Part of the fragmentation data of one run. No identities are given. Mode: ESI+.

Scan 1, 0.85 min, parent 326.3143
**up to 5%** 111.114,205.194
**5 to 25%** 95.087,109.101,112.122,117.095,125.133,137.130,171.997,229.213,247.244,267.269,268.270,282.982,303.009
**over 25%** 285.277,286.283,303.286

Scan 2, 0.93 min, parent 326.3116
**5 to 25%** 103.074,109.104,111.115,121.098,127.149,137.132,145.122,153.126,163.150,177.043,187.175,220.222,237.219,265.247,267.268,286.282,287.283,303.289,313.199,326.314
**over 25%** 285.278

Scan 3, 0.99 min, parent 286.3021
**over 25%** 96.088,101.056,103.073,107.083,108.091,111.118,113.060,121.085,121.103,123.115,125.131,129.093,137.132,139.110,155.140,158.120,173.154,185.157,215.199,235.087,268.265,269.230

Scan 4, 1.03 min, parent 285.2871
**5 to 25%** 101.058,163.144,181.161
**over 25%** 95.086,103.076,109.100,117.090,125.097,131.109,137.138,139.112,149.132,173.155,177.165,185.154,187.164,201.185,209.190,215.203,229.213,247.234,265.254

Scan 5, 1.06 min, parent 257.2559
**over 25%** 90.998,95.086,103.076,107.082,109.099,113.092,117.090,131.106,137.136,143.107,145.122,146.120,149.132,153.129,163.149,173.153,181.156,201.183,213.923,219.207,220.220,228.945

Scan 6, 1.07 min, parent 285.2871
**over 25%** 93.079,101.062,103.072,109.098,111.115,112.084,115.077,115.109,125.095,125.132,130.973,149.129,159.142,167.145,191.181,195.174,213.924,216.203,223.207,223.250,247.235,283.262

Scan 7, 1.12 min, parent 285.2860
**over 25%** 103.075,107.083,113.130,115.073,117.090,125.094,126.109,127.109,135.114,158.128,173.155,177.161,181.157,193.193,195.170,201.182,209.191,229.216,243.226,247.231,265.254,268.278

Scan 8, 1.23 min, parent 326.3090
**up to 5%** 153.134,268.269
**5 to 25%** 97.974,103.078,117.089,123.116,135.121,143.105,154.195,155.182,157.123,159.135,177.166,213.172,219.208,229.210,249.251,267.267,287.293,303.288
**over 25%** 285.277,286.278

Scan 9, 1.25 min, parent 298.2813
**up to 5%** 97.104,101.058,103.075,109.103,111.078,117.093,137.136,139.106,159.138,191.181,195.174,240.241,280.228
**5 to 25%** 123.115,149.132,173.153,237.224,239.236,258.250,275.258,276.261
**over 25%** 257.246

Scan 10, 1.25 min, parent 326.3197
**5 to 25%** 97.102,109.103,115.069,137.132,139.114,145.124,156.980,163.138,167.151,177.164,181.196,187.167,223.206,237.229,249.257,263.906,267.265,272.072,304.905
**over 25%** 285.278,286.283,303.287

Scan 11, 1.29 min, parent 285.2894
**over 25%** 93.068,97.065,103.074,107.083,111.079,117.092,123.117,125.093,131.109,135.116,139.111,145.124,149.132,153.126,159.134,163.147,173.152,201.184,215.198,229.214,243.230,247.238

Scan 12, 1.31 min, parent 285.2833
**over 25%** 87.013,97.065,103.075,107.086,109.100,117.089,125.097,131.109,132.113,137.135,139.109,149.130,163.147,173.149,177.161,181.156,191.182,210.210,216.204,217.079,247.239,258.249

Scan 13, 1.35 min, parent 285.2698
**over 25%** 103.075,104.078,109.102,111.120,113.058,115.075,117.093,123.115,125.097,139.111,151.150,153.125,167.143,173.154,181.158,182.155,187.168,195.172,209.190,234.216,261.248,269.044

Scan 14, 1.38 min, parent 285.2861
**over 25%** 95.080,103.075,109.101,111.081,139.110,149.132,153.128,159.137,173.146,174.996,177.156,182.161,187.175,191.176,201.181,215.198,219.190,223.206,225.899,229.224,237.222,247.239

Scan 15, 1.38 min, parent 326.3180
**up to 5%** 95.087,105.031,111.116,125.135,133.086,152.150,153.126,185.146,220.889,234.225,244.069,265.255,285.223,305.291
**5 to 25%** 109.101,163.150,267.268,268.272,303.290,304.291
**over 25%** 285.278,286.279

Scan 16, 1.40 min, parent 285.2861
**over 25%** 95.087,103.074,109.101,110.979,112.119,117.091,121.100,125.135,135.117,144.003,153.130,154.133,155.148,159.140,163.150,191.159,191.181,195.173,201.185,213.924,230.223,247.236

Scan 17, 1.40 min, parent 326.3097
**5 to 25%** 95.085,97.063,101.062,103.074,111.079,117.096,121.098,125.097,137.130,140.157,145.124,153.167,178.169,191.184,195.174,244.240,267.268,268.268,287.281,303.286
**over 25%** 285.278,286.279

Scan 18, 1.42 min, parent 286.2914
**over 25%** 93.068,95.864,101.061,103.074,104.076,109.103,111.082,115.073,125.132,149.131,153.125,159.139,164.144,167.144,168.147,182.155,187.168,211.978,215.197,216.207,224.211,265.253

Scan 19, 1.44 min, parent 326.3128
**5 to 25%** 97.104,109.101,117.087,135.123,141.164,163.150,167.143,173.152,181.153,185.195,187.159,201.181,243.234,260.940,265.251,267.268,268.281,286.281,303.238,303.291,303.931
**over 25%** 285.277

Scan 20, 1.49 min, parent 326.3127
**5 to 25%** 95.085,97.094,109.101,111.120,123.119,125.098,131.103,145.122,165.162,172.136,187.174,201.179,228.903,265.248,267.270,268.264,276.901,285.331,286.280,303.287,304.073
**over 25%** 285.278

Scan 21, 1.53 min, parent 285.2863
**over 25%** 89.061,103.074,117.093,121.103,123.119,130.128,131.105,135.110,139.112,149.130,153.172,163.148,165.165,168.921,177.165,187.169,191.177,201.178,223.200,243.232,266.260,268.268

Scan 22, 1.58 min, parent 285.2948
**over 25%** 89.054,95.096,103.075,108.095,121.100,131.103,139.111,145.126,153.124,154.131,163.147,165.160,171.137,173.156,181.154,215.204,219.196,230.224,231.101,243.232,247.242,258.943

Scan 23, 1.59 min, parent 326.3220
**5 to 25%** 85.106,107.081,109.100,111.120,117.089,121.103,123.122,129.089,137.130,153.125,159.134,201.194,202.943,213.198,219.220,267.045,267.268,289.016,303.288,304.295
**over 25%** 285.277,286.280

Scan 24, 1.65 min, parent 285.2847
**over 25%** 100.119,103.072,115.077,117.091,125.096,125.133,131.106,135.117,139.112,149.136,153.123,156.030,159.134,167.140,173.152,177.101,177.162,181.157,201.183,229.213,243.036,243.236

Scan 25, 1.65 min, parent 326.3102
**up to 5%** 229.215,283.265
**5 to 25%** 109.100,117.089,123.112,137.132,149.129,196.172,213.181,219.199,231.095,247.241,253.166,267.265,268.269,284.971,286.281,303.292
**over 25%** 285.278

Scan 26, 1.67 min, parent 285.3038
**5 to 25%** 109.104,112.113,126.100,151.151,157.116,167.148,173.155,177.159,216.201,243.232,250.273,266.253
**over 25%** 103.074,111.079,117.090,135.118,187.165,201.138,201.181,206.195,215.199,229.217

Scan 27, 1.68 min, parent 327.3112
**5 to 25%** 95.079,97.102,98.102,101.059,101.100,117.090,125.095,173.160,177.148,191.184,193.052,215.206,223.206,267.266,268.272,271.020,286.955,292.950,304.295
**over 25%** 285.277,286.281,303.290

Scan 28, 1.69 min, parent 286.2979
**5 to 25%** 97.102,104.078,107.084,111.080,139.109,147.986,150.136,153.136,191.176,215.203
**over 25%** 101.059,103.074,111.115,115.073,117.090,125.097,131.104,141.127,177.159,205.199,219.193,247.241

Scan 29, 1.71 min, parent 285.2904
**over 25%** 93.070,103.074,111.078,117.090,125.097,131.101,139.112,147.111,149.876,153.126,159.137,163.148,181.156,195.178,201.183,215.198,216.201,230.213,247.238,250.107,267.965,268.268

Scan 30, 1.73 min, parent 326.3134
**up to 5%** 95.085,112.119,124.119,125.091,149.139,187.194,193.200
**5 to 25%** 109.100,111.113,123.111,179.176,191.176,201.183,215.197,249.253,267.267,268.275,287.288,303.290,304.292
**over 25%** 285.278,286.284

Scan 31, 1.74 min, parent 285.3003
**over 25%** 99.117,103.076,107.082,111.120,117.098,121.099,123.115,125.092,129.091,131.107,132.113,135.118,139.114,150.132,167.143,186.151,187.170,191.190,215.203,220.196,243.228,263.074

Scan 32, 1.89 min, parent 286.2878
**over 25%** 97.988,103.076,111.080,113.060,117.090,123.117,124.114,125.095,131.110,135.116,137.130,143.141,145.119,159.137,187.171,191.178,201.188,209.187,230.218,233.222,261.246,268.279

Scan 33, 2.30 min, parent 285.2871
**over 25%** 103.075,104.080,109.105,112.122,117.090,121.104,131.107,135.117,141.128,153.128,163.151,165.124,177.168,187.165,192.191,205.198,209.193,213.183,215.206,223.200,229.213,233.875

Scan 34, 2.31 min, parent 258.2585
**over 25%** 103.074,105.068,171.143,201.191,239.232

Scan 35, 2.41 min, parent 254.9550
**over 25%** 111.074,117.091,123.115,143.103,187.167,195.177,213.926,219.207,235.877,236.005,252.935

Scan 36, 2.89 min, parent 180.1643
**up to 5%** 100.989,102.102,113.035,120.050,131.016,147.085,160.095,164.986
**5 to 25%** 89.057,101.095,119.053,126.043,128.057,145.018,145.119,157.052,163.029,164.135,175.062
**over 25%** 107.070,154.075,163.133

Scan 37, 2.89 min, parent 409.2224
**5 to 25%** 93.068,111.012,113.029,129.024,131.036,147.036,149.050,157.052,167.056,185.115,201.078,219.089,237.096,238.108,248.088,249.081,264.081,275.147,352.057,363.202
**over 25%** 247.084,265.096

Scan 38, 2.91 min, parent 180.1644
**up to 5%** 105.033
**5 to 25%** 101.062,101.095,102.098,108.074,119.056,122.065,127.004,128.057,129.021,131.038,141.067,145.018,149.046,157.050,163.027,164.133,175.064
**over 25%** 107.070,126.042,154.075,163.132

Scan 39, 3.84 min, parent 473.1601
**5 to 25%** 105.029,126.033,152.978,160.990,163.008,179.001,197.012,215.024,236.063,269.070,280.046,281.085,291.822,300.075,315.076,358.073,386.251,440.133,443.054
**over 25%** 279.054,297.065,298.069

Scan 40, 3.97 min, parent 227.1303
**over 25%** 97.970,114.973,126.963,141.953,143.999,145.002,145.931,145.956,163.939,179.030,186.966,209.156,219.094,221.096

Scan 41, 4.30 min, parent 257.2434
**up to 5%** 117.084,153.113,157.135,217.076,239.146,255.236
**5 to 25%** 97.100,101.056,125.091,191.181,220.131,237.217,242.113
**over 25%** 257.246

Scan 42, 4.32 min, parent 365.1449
**over 25%** 105.033,145.122,147.046,183.072,237.098,255.159,286.181,321.055,327.185,331.216,335.211,339.879,341.141,349.194,354.893,363.208

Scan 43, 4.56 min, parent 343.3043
**up to 5%** 83.106,104.068,105.033,111.120,124.946,164.080,173.095,174.097,177.127,201.076,242.240,279.916,286.013,321.230,337.911,341.303
**5 to 25%** 163.074,241.237
**over 25%** 240.231

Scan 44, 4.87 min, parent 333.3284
**over 25%** 105.033,111.122,149.056,149.990,246.922,270.271,324.155,331.212

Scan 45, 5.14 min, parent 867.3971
**up to 5%** 264.967,355.208,438.202
**5 to 25%** 141.093,437.199,454.174,455.165,682.634
**over 25%** 453.166

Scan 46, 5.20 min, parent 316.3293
**over 25%** 105.025,149.057,186.939,237.036

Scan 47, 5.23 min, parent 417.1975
**5 to 25%** 105.071,120.087,147.061,212.986,299.944,351.039,414.260
**over 25%** 119.085,135.080,136.082,415.209

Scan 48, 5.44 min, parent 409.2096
**over 25%** 91.055,142.011,185.138,207.973,233.122,236.195,239.152,252.044,318.205,322.168,323.159,324.163,326.148,329.005,333.369,341.241,359.243,386.283,387.256,394.198,407.173

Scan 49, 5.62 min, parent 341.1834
**5 to 25%** 91.053,103.052,107.049,114.967,132.051,141.954,145.074,146.062,161.095,163.076,173.095,192.109,193.109,199.040,293.155,323.160,325.142,326.144,327.150,339.120
**over 25%** 133.062,191.106

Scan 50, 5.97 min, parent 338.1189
**over 25%** 205.125,207.950,209.122,222.874,244.968,268.900,270.023,319.195,319.223

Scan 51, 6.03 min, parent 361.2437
**over 25%** 105.033,107.967,163.077,164.077,207.174,267.172,315.154,318.201,319.287,341.230

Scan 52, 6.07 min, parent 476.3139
**up to 5%** 88.952,93.072,95.048,175.112,175.135,181.001,236.142,266.166,314.943
**5 to 25%** 135.079,173.090,174.101,192.109,253.143,265.177,310.204,323.160,324.169,459.274,460.281
**over 25%** 191.105,309.206

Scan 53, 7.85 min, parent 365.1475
**over 25%** 144.921,158.957,167.146,266.928,324.692

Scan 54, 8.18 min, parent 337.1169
**over 25%** 151.039,184.883,210.075,290.879,291.113,304.114

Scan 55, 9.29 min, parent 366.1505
**over 25%** 139.910,151.100,152.097,187.946,346.365,364.033

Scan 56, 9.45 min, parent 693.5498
**over 25%** 99.087,112.128,115.072,115.113,175.132,191.181,224.872,298.726,298.754,316.844,378.878,397.376,412.805,418.992,453.836,509.345,675.158,675.504,685.015,686.022,687.572,691.518

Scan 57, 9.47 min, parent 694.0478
**over 25%** 115.116,117.089,129.983,173.154,183.098,235.178,272.190,322.821,327.739,336.767,365.184,377.791,438.329,552.508,611.857,684.223,685.007,685.522,691.505,691.701,692.245,692.521

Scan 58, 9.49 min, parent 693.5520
**over 25%** 107.965,115.071,115.113,117.088,173.149,177.085,231.194,289.240,313.195,327.761,328.767,369.257,378.816,438.924,553.849,685.023,685.516,686.545,688.343,689.011,691.506,691.617

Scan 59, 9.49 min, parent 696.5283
**5 to 25%** 96.924,173.153,175.133,241.204,262.262,268.304,269.719,324.301,356.787,368.375,409.781,438.833,484.348,554.875,679.504,685.533,686.638,687.490,694.863
**over 25%** 693.527,694.033,694.537

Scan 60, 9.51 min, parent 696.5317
**5 to 25%** 117.095,135.103,157.122,173.151,288.240,291.211,311.141,337.103,378.131,385.794,411.921,427.368,431.281,685.027,685.518,686.585,687.009,688.498
**over 25%** 231.190,693.527,694.029,694.529

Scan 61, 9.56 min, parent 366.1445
**5 to 25%** 161.082,184.884,236.128,252.872,351.248
**over 25%** 243.098,366.140

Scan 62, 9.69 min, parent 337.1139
**over 25%** 107.968,160.913,184.888,196.114,257.238,335.144,335.176,335.210

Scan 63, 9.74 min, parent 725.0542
**5 to 25%** 107.087,117.093,157.125,173.157,233.174,297.279,363.246,369.256,421.801,705.523,717.031,717.529,718.012,719.336,720.952,721.318,721.763,722.014,723.254,723.496
**over 25%** 722.550,723.054

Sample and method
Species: Homo sapiens
Mass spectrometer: maXis
Sample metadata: material: skin swab
Project: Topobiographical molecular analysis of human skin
